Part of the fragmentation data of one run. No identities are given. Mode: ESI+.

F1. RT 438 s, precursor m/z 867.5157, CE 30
62.8889 851
84.9193 844
91.9265 854
131.8215 837
152.1490 779
287.9956 802
302.7849 999
487.2665 895
524.2007 917
616.8289 796
631.2955 855

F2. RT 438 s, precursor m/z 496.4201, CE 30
89.0601 955
133.0856 504
150.1006 430
152.8065 403
191.1269 401
214.8926 999
214.9046 763
302.7938 468
487.0287 570

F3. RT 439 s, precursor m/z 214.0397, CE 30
63.9680 105
188.1519 121
191.0237 999
214.0395 306

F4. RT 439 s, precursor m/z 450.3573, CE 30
72.0094 211
89.9897 207
100.9267 197
114.0139 230
117.9473 204
134.9474 202
211.0319 213
213.7505 999
302.7939 257
431.8945 240

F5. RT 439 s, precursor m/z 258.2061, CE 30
68.0955 812
102.9174 882
111.9725 827
145.8987 999
191.0495 898
253.0690 899

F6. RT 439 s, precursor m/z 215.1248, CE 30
88.9212 112
131.8716 108
158.1980 87
169.8320 104
175.2008 102
192.0438 170
215.1251 999

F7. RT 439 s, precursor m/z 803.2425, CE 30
64.0346 281
101.1143 281
119.8707 269
168.1316 258
171.0990 323
302.7803 999
302.8025 904
407.3797 324
507.8134 321
707.2506 584

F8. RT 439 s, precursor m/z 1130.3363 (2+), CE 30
161.7101 377
206.6622 367
214.6652 999
214.6767 745
284.5189 397
284.5828 412
301.1384 396
302.7916 908
366.8784 358
511.0381 350
516.2740 376
706.1079 452
1108.5511 442
1554.7441 425
2250.1816 492

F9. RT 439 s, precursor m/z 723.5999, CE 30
84.9698 38
116.0793 38
150.9783 32
172.1283 30
180.1673 34
210.9236 371
253.1847 37
282.0786 46
302.7839 66
723.6000 999

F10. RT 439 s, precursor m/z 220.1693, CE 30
85.0917 80
86.0907 83
133.1094 87
148.1336 82
214.9578 298
220.1693 999

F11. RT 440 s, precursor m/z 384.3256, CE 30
92.9088 249
105.0702 605
268.9325 223
302.7897 999
384.3261 489

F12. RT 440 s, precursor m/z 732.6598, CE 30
89.0600 625
96.0373 305
133.0860 341
151.0162 265
291.2210 387
302.7809 492
302.8007 701
304.2375 407
312.1640 290
384.3241 999
446.5002 288
714.4608 317

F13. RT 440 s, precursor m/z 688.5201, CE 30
58.0152 286
89.0601 484
90.9863 327
133.0859 498
235.2245 323
244.8963 314
302.7851 999
396.0824 390
553.5242 327

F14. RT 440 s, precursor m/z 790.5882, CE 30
60.0343 340
89.0599 591
92.0414 347
133.0859 429
137.1458 400
285.8868 366
302.7952 999
391.3159 397
473.8586 433
503.8152 398

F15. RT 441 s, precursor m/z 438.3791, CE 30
62.0720 758
89.0601 999
133.0857 888
174.2079 626
196.1760 606
302.1013 644
308.1123 579
315.1528 638
325.1644 638
361.8094 747

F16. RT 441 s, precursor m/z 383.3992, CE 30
72.9818 875
89.0950 719
220.9330 792
302.7903 999
321.1860 883

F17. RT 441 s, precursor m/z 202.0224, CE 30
61.9921 84
73.9845 91
85.0284 90
85.0320 81
86.0046 78
149.0959 111
167.1065 299
179.0063 999
185.1168 120
196.9764 72
202.0221 243

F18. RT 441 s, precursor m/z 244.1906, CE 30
74.0970 802
92.8659 668
127.1319 617
209.1537 999
237.8215 785

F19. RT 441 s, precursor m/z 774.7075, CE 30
62.0451 124
64.0127 116
74.0970 999
85.0433 100
110.0516 120
222.0535 102
302.7883 226
384.3249 356
455.0312 136
504.7979 129
606.1075 116

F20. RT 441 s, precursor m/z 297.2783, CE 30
56.0132 252
134.9019 276
215.1491 999

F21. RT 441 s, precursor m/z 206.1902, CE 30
59.9908 112
61.9818 95
73.0892 89
74.8899 86
128.8906 98
148.0155 100
183.0377 203
186.1025 100
206.1899 999

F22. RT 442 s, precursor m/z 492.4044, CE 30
74.0969 574
85.9243 230
87.1182 258
144.8334 286
156.8606 230
302.7889 999
347.0021 270

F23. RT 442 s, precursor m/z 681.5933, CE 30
100.1124 315
364.3571 307
381.3833 999
645.6280 232

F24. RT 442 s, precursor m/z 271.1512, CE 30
95.0532 268
214.2359 557
214.2470 610
249.0751 279
271.1509 999

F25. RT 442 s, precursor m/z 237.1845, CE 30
79.0247 801
103.9663 900
178.0936 876
190.2265 885
197.1930 888
219.1008 999
226.1507 891

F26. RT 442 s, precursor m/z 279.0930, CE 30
62.0618 60
99.0369 50
108.0078 59
143.9963 53
149.0231 178
163.0842 62
211.1069 556
219.0563 85
279.0930 999

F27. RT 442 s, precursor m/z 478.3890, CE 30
70.9314 256
213.7927 999
302.7890 442
345.9002 276
431.7492 310

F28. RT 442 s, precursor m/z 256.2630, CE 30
59.9388 246
60.0387 315
125.0655 291
163.0748 335
200.7763 295
233.0542 284
256.2630 999

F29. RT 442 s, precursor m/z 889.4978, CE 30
97.9065 999
148.8650 852
179.0610 837
230.2819 851
270.8650 999
351.1860 850
597.7166 962

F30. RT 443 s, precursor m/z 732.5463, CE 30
66.9681 300
89.0600 414
133.0856 701
134.1729 317
273.1773 401
296.1634 397
302.7825 999
302.8039 642
384.3252 875
701.0026 521

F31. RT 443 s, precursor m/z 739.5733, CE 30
194.1139 219
266.0256 199
302.7903 999
381.8875 227
398.6892 241
413.8973 210
488.9859 203
509.7608 258
739.5782 267

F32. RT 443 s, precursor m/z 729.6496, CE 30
67.8896 837
100.1323 812
129.0604 869
156.8666 866
210.0073 811
320.9443 842
320.9994 907
708.8547 999

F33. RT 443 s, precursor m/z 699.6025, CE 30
62.0555 540
105.0701 614
106.0175 490
163.1825 420
219.2398 424
284.2827 413
302.7897 999
397.1364 483
660.8597 486

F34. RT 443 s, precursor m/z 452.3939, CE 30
54.9328 185
89.0600 256
180.0544 177
190.1896 187
212.7785 999
256.1217 180
302.7951 469
359.9126 203
378.2187 197

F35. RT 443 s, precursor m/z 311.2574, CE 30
50.0625 369
117.9988 370
121.0841 399
213.8976 999
213.9099 593
213.9162 444

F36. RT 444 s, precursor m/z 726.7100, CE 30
52.9866 286
100.1124 263
139.9953 275
154.8110 305
171.9455 307
226.8087 342
265.1895 271
286.0514 315
302.7834 999
381.3822 634
423.1998 280
645.6273 475
702.1595 490

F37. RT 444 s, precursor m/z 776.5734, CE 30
62.0203 774
67.0668 644
67.9922 579
74.0970 823
89.0600 999
130.9467 660
167.9807 589
284.8986 568
285.7802 718
302.7991 931
306.2878 773
399.9263 648
567.0013 623
620.4147 642
625.9600 656

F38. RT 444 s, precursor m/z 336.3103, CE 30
151.0965 999
157.0876 720
163.1298 708
264.2333 752
299.8812 778

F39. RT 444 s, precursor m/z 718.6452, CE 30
54.0063 535
81.0775 493
302.7971 863
376.9343 584
384.3254 999
699.4170 582

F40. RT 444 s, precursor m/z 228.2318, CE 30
60.9060 95
77.0400 105
84.9601 121
149.0596 312
205.0397 299
228.2318 999

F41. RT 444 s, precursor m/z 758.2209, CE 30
55.8918 508
91.0574 620
158.0667 534
185.2042 515
299.0615 999
310.6802 504
545.4203 658

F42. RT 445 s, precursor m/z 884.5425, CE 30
79.0548 365
79.8967 343
93.0701 595
94.9133 362
119.0854 451
144.0467 348
148.8711 346
190.2028 354
302.7943 430
347.9893 362
361.7419 388
385.2731 999
428.7779 421
456.4323 396
549.1688 400
716.9501 380
729.4623 413

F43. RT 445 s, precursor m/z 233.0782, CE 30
109.1340 84
181.8796 98
210.8726 130
210.8846 999
233.0787 346

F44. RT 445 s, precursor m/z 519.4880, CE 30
99.9497 274
104.1235 288
106.9145 281
182.1535 999
196.9629 266
199.1795 585
281.8304 273
302.7901 449
306.3773 298
484.1221 313

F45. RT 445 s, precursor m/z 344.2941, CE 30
50.0789 126
60.0598 94
176.8016 112
302.7972 413
344.2943 999

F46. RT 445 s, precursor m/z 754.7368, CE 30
56.0816 810
209.1695 999
238.0423 776
283.3511 799
296.2858 818
322.1914 814
323.0899 902
365.7200 795
371.8441 831
434.4310 920
582.0211 858
582.6864 872

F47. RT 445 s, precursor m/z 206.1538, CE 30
63.9767 69
91.9742 60
183.0376 133
206.1537 999

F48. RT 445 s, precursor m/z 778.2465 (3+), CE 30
181.8840 245
184.0730 440
212.4278 251
214.5654 999
217.4139 259
236.6037 292
255.4737 249
283.7251 252
295.5053 327
404.1404 239
669.8790 294
1814.4703 321

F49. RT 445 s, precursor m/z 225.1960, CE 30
70.0009 239
88.9692 205
214.8418 225
214.8817 697
225.1960 999

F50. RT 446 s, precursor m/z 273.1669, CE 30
102.0691 106
119.0241 97
180.8444 113
189.0491 96
254.1576 129
255.1735 127
273.1663 999

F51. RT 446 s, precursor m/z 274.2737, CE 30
63.0810 31
72.9583 27
125.0431 33
189.1075 30
231.8625 29
242.9271 27
244.7261 28
250.7312 27
274.2736 999

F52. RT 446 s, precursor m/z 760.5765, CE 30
80.0167 291
146.8433 314
156.9566 310
214.8200 292
224.2147 291
250.1083 306
296.9071 455
366.3783 343
384.3241 999
434.4569 353
487.5557 347
753.7513 358
755.6982 339

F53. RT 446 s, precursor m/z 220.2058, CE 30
62.0601 146
79.8755 99
185.1960 91
211.1700 911
211.1825 164
220.2057 999

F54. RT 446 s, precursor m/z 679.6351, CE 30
63.9273 554
64.9187 564
228.2596 563
249.0516 591
281.1420 644
302.7942 999
381.3828 682
397.3789 973
446.2884 739
451.7552 626
464.3551 649
570.6231 634
573.0891 695
650.0436 650

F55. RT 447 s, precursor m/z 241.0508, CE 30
57.0523 399
94.8639 336
123.0810 342
177.0081 773
209.0882 347
214.0182 999
241.0505 898

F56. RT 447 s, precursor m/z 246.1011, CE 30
69.9488 373
82.9795 421
84.9602 999
131.1136 425
159.9187 416
166.8968 369
169.0863 407
196.7874 455

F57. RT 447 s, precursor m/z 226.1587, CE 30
87.0448 109
117.9798 151
140.9955 147
161.9692 261
167.0534 106
208.2649 95
226.1587 999

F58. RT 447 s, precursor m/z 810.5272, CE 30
59.0356 869
61.9894 903
96.0689 872
132.1728 853
147.9719 919
185.9160 978
327.1550 999
371.8363 851
481.2475 880
746.8010 969

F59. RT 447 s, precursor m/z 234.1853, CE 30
73.0290 163
142.9802 77
144.9050 106
166.2140 79
183.8147 89
188.0922 92
217.1062 141
234.1848 999

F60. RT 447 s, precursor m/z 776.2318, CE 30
74.0970 999
91.0577 720
160.9214 317
185.1081 301
185.9602 369
187.0597 372
219.0670 376
234.8800 323
285.0087 523
299.0609 605
302.7935 534
355.0696 694
359.0283 859
378.6536 321

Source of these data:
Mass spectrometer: Thermo Q Exactive HF-X Orbitrap
Sample: method: data-dependent MS2, positive mode; run type: pooled QC; chromatography: Reversed phase; Thermo Accucore C30 (150 x 2.1mm,2.6um); material: Hep3B Cells
Dataset: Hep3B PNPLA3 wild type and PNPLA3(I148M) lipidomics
